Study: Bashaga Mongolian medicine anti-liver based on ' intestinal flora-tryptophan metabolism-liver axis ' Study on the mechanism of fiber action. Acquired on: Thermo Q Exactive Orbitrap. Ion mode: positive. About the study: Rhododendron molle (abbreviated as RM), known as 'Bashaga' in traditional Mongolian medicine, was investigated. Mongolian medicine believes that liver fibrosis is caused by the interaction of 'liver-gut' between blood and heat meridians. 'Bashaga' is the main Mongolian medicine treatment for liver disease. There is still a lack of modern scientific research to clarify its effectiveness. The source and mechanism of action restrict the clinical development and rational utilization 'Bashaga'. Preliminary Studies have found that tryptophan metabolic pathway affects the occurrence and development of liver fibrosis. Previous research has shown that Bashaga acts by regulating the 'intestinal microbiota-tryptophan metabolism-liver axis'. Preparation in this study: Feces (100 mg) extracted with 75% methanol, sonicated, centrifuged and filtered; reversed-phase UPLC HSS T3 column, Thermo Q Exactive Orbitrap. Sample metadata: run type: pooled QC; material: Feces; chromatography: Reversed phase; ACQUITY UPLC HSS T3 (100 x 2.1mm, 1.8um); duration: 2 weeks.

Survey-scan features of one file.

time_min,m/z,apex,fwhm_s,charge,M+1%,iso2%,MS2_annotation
8.95,427.3572,3.4e7,8,1,31,4,C29H47O2+
8.95,409.3465,3.1e7,8,1,32,5,C29H45O+
8.95,391.3360,5.0e6,8,1,34,-,
8.99,324.2898,2.9e7,9,1,21,2,C20H38NO2+
8.99,441.3729,9.9e6,13,1,33,5,
8.99,423.3623,9.6e6,15,-,-,-,
9.02,592.3255,2.7e6,9,-,-,-,
9.06,365.3053,6.7e6,6,1,22,-,C23H41O3+
9.06,393.2999,4.7e6,9,-,-,-,C24H41O4+
9.06,485.3564,4.6e6,6,2,50,-,
9.06,468.3536,4.5e6,9,1,26,-,
9.06,507.3695,3.4e6,9,2,53,-,
9.09,524.3715,1.8e7,9,1,28,5,LPC 18:0; C26H54NO7P [M+H]+
9.09,365.2689,2.7e6,6,-,-,-,C22H37O4+
9.13,124.0873,2.1e7,9,1,6,-,
9.13,463.3429,3.1e6,11,2,53,-,
9.17,457.3678,4.8e6,9,1,33,-,C30H49O3+
9.17,424.3270,3.8e6,9,-,-,-,
9.17,441.3300,3.1e6,9,2,44,-,
9.17,864.6252,2.8e6,6,1,46,-,
9.20,299.2582,4.0e7,9,1,20,-,
9.20,253.2527,1.1e7,9,-,-,-,C17H33O+
9.20,281.2476,1.0e7,7,1,19,-,C18H33O2+
9.20,263.2371,7.6e6,9,-,-,-,
9.20,245.2264,3.0e6,13,1,16,-,C18H29+
9.20,396.2046,2.9e6,11,-,-,-,
9.24,820.5986,4.1e6,9,1,42,-,
9.24,380.3008,3.1e6,9,-,-,-,
9.27,455.3344,3.1e7,9,1,25,-,C24H48NaO6+
9.27,466.3294,9.1e6,11,1,26,-,
9.27,776.5726,4.3e6,13,1,40,-,C38H82NO14+
9.31,441.3728,2.2e8,9,1,33,6,C30H49O2+
9.31,423.3621,1.4e8,9,1,31,5,
9.31,405.3516,9.0e6,9,1,32,-,
9.31,217.1952,7.0e6,9,1,14,-,C16H25+
9.31,203.1796,6.1e6,9,-,-,-,C15H23+
9.31,219.1744,4.9e6,9,1,15,-,
9.31,221.1901,4.6e6,9,1,18,-,
9.31,189.1639,4.5e6,9,-,-,-,C14H21+
9.31,207.1745,4.3e6,9,-,-,-,
9.31,383.3309,4.2e6,9,1,28,-,C27H43O+
9.31,247.2058,3.7e6,9,-,-,-,
9.31,233.1901,3.6e6,9,-,-,-,C16H25O+
9.31,177.1639,3.1e6,9,-,-,-,
9.31,201.1638,2.9e6,9,-,-,-,
9.31,482.3992,2.8e6,9,-,-,-,
9.31,245.1900,2.8e6,9,-,-,-,
9.31,215.1796,2.7e6,9,-,-,-,
9.31,229.1952,2.7e6,9,-,-,-,
9.34,732.5461,6.5e6,8,1,38,11,
9.38,688.5202,1.2e7,9,1,34,-,
9.38,644.4942,9.4e6,11,1,34,-,
9.38,340.2848,3.4e6,6,1,23,-,C20H38NO3+
9.38,469.3294,2.6e6,9,1,31,-,
9.45,600.4682,9.0e6,11,1,33,7,C30H62O10 [M+NH4]+
9.49,556.4422,7.7e6,11,1,29,-,
9.49,293.2476,6.3e6,9,1,19,-,
9.56,512.4162,6.4e6,9,1,27,-,
9.60,300.2898,2.4e7,8,1,19,-,
9.60,468.3899,3.9e6,9,1,27,-,
9.60,591.3657,2.5e6,6,-,-,-,
9.63,337.2737,8.2e7,6,1,22,-,C21H37O3+
9.63,355.2843,7.6e7,6,1,22,3,
9.63,263.2371,7.2e7,6,1,19,-,C18H31O+
9.63,245.2265,2.5e7,6,1,17,-,C18H29+
9.63,226.6191,9.9e6,6,2,19,-,
9.63,407.3157,8.4e6,8,1,26,-,C25H43O4+
9.63,383.2443,4.6e6,6,-,-,-,
9.63,227.6168,3.8e6,6,-,-,-,
9.63,225.6188,3.8e6,8,2,27,-,
9.63,144.9823,3.6e6,54,-,-,-,
9.63,382.2442,3.4e6,6,-,-,-,
9.63,248.1300,3.2e6,8,-,-,-,
9.67,247.1323,7.8e6,8,2,29,-,
9.70,124.0873,7.6e6,9,-,-,-,
9.70,512.5041,4.3e6,9,1,34,-,
9.70,526.3953,3.4e6,9,1,27,-,C26H56NO9+
9.70,379.3209,2.6e6,9,-,-,-,C24H43O3+
9.74,479.3135,7.0e6,9,1,27,-,
9.77,439.3573,1.2e8,9,1,33,-,
9.77,421.3466,3.5e7,9,1,34,-,
9.77,506.3932,5.6e6,9,-,-,-,
9.77,245.1901,3.6e6,9,-,-,-,C17H25O+
9.77,482.3692,3.0e6,11,1,23,-,
9.77,381.3154,2.9e6,9,-,-,-,C27H41O+
9.77,219.1745,2.9e6,9,-,-,-,
9.77,335.1516,2.7e6,9,-,-,-,
9.81,279.2320,6.4e6,9,-,-,-,C18H31O2+
9.81,462.2744,4.7e6,6,1,35,-,
9.85,313.2738,8.6e6,9,1,19,-,
9.85,281.2477,6.1e6,9,-,-,-,C18H33O2+
9.85,438.3428,3.9e6,11,-,-,-,
9.88,124.0873,1.1e7,9,-,-,-,
9.92,309.2425,7.6e6,11,1,20,-,
9.92,277.2163,2.7e6,13,1,19,-,C18H29O2+
9.95,331.2244,5.4e6,13,1,17,-,
9.99,326.3054,2.3e7,9,1,20,-,
9.99,132.5314,3.3e6,45,-,-,-,
10.02,295.2633,1.6e7,9,1,20,-,
10.06,112.0184,1.6e7,24,-,-,-,
10.06,409.3468,2.6e6,11,1,26,-,C29H45O+
10.13,111.0207,6.2e7,15,1,1,6,
10.13,329.2476,4.2e6,7,-,-,-,
10.17,417.3000,8.5e6,9,-,-,-,C26H41O4+
10.17,131.1626,7.2e6,17,-,-,-,
10.20,393.2999,4.5e6,13,-,-,-,
10.20,256.2635,3.6e6,9,-,-,-,
10.24,375.3259,1.3e7,8,1,26,-,
10.24,393.3363,5.9e6,8,1,26,-,C25H45O3+
10.24,156.9909,4.9e6,36,1,5,35,
10.28,111.0207,6.8e7,45,1,0,-,
10.28,139.9880,4.5e7,36,1,4,-,
10.28,181.0146,1.1e7,64,1,7,39,
10.28,448.2950,6.8e6,11,1,27,-,
10.28,207.0177,5.4e6,51,1,8,-,
10.28,109.5221,2.8e6,58,-,-,-,
10.31,423.3622,4.8e7,8,1,33,4,
10.31,567.4046,1.3e7,8,1,39,-,
10.31,441.3729,1.1e7,8,1,27,-,C30H49O2+
10.31,313.2738,5.2e6,8,-,-,-,
10.31,585.4148,4.6e6,6,-,-,-,
10.31,405.3518,3.7e6,8,1,34,-,
10.31,409.3103,3.2e6,8,1,31,-,
10.31,426.3129,3.0e6,8,-,-,-,
10.31,120.0259,2.6e6,66,-,-,-,
10.34,112.0184,2.7e7,51,-,-,-,
10.34,124.0872,1.6e7,19,-,-,-,C6H10N3+
10.34,311.2581,4.6e6,8,-,-,-,
10.34,540.5353,3.4e6,13,1,39,-,
10.38,110.0205,6.8e7,45,-,-,-,
10.38,141.9835,1.8e7,64,1,5,-,
10.38,132.5314,6.2e6,32,-,-,-,
10.38,111.5223,5.9e6,62,-,-,-,
10.38,310.6791,5.6e6,9,2,43,-,
10.38,305.2475,5.2e6,9,-,-,-,
10.38,311.6794,5.0e6,9,2,38,-,
10.38,425.3416,5.0e6,13,1,32,-,
10.38,109.0229,4.6e6,45,1,9,9,
10.38,113.0171,3.8e6,17,-,-,-,
10.38,443.3520,3.7e6,9,1,29,-,
10.42,131.5337,1.5e7,64,-,-,-,
10.42,110.5222,5.4e6,34,-,-,-,
10.42,481.3656,4.3e6,34,-,-,-,
10.42,186.9812,2.5e6,73,-,-,-,
10.42,481.2926,2.5e6,11,-,-,-,
10.45,154.9904,2.7e7,51,1,2,-,
10.45,113.9641,5.8e6,43,-,-,-,
10.45,169.9775,5.7e6,51,-,-,-,
10.45,205.0173,5.6e6,56,-,-,-,
10.45,223.9885,2.7e6,47,-,-,-,
10.49,411.3623,1.0e7,9,1,31,-,C29H47O+
10.49,393.3517,4.7e6,9,1,28,-,
10.56,357.3001,2.0e7,9,1,23,-,
10.56,339.2896,1.9e7,9,1,23,-,C21H40O4 [M+H-H2O]+
10.56,265.2528,1.2e7,9,1,19,-,C18H33O+
10.56,337.1673,9.0e6,9,1,18,34,
10.56,182.9854,7.5e6,47,-,-,-,
10.56,184.9858,7.3e6,73,1,6,-,
10.63,499.3399,1.0e7,9,1,37,-,
10.63,311.2582,7.0e6,9,1,21,-,C19H35O3+
10.63,497.3604,6.2e6,9,1,32,-,
10.63,501.2980,4.1e6,6,-,-,-,
10.63,459.3469,3.6e6,9,1,31,-,C29H47O4+
10.63,499.3714,3.4e6,9,2,40,-,
10.63,279.2320,3.1e6,11,1,19,-,C18H31O2+
10.67,132.5314,4.7e6,19,-,-,-,
10.67,483.3658,4.0e6,9,-,-,-,
10.67,477.3589,3.3e6,9,2,52,-,
10.70,139.9880,3.6e7,30,-,-,-,
10.70,621.4701,3.4e6,9,1,38,-,
10.70,270.2792,3.3e6,9,-,-,-,
10.70,892.6566,2.5e6,9,1,43,-,C44H94NO16+
10.74,144.9823,8.4e6,43,-,-,-,
10.74,455.3461,2.6e6,9,2,58,-,
10.77,297.2789,7.1e7,6,1,21,-,
10.77,265.2527,1.6e7,9,1,19,-,FA 18:1; C18H34O2 [M+H-H2O]+
10.77,848.6300,5.6e6,9,1,47,12,C42H90NO15+
10.77,247.2421,5.5e6,6,-,-,-,C18H31+
10.77,283.2633,3.7e6,13,-,-,-,
10.77,315.2895,2.6e6,6,-,-,-,C19H39O3+
10.81,336.2897,1.3e7,6,1,22,-,C21H38NO2+
10.81,804.6038,7.1e6,9,1,42,12,
10.81,809.5586,2.6e6,9,1,40,-,
10.84,760.5775,8.8e6,11,1,46,11,
10.88,110.5222,4.3e6,19,-,-,-,
10.92,672.5254,1.7e7,6,1,37,10,
10.92,716.5513,1.5e7,9,1,40,8,
10.92,591.4595,7.5e6,6,1,37,-,
10.92,569.4776,5.2e6,6,1,34,-,
10.92,677.4806,4.1e6,6,-,-,-,
10.92,721.5065,3.9e6,9,1,37,-,
10.92,540.3747,3.2e6,9,-,-,-,
10.92,413.3415,3.0e6,9,1,27,-,
10.99,124.0872,1.2e7,11,-,-,-,C6H10N3+
10.99,628.4993,1.2e7,9,1,34,-,
10.99,273.2577,3.7e6,9,-,-,-,C20H33+
10.99,299.2583,2.9e6,6,-,-,-,C18H35O3+
10.99,641.4348,2.5e6,9,2,81,-,
11.02,584.4734,8.7e6,8,1,35,-,
11.02,313.2737,6.3e6,6,-,-,-,
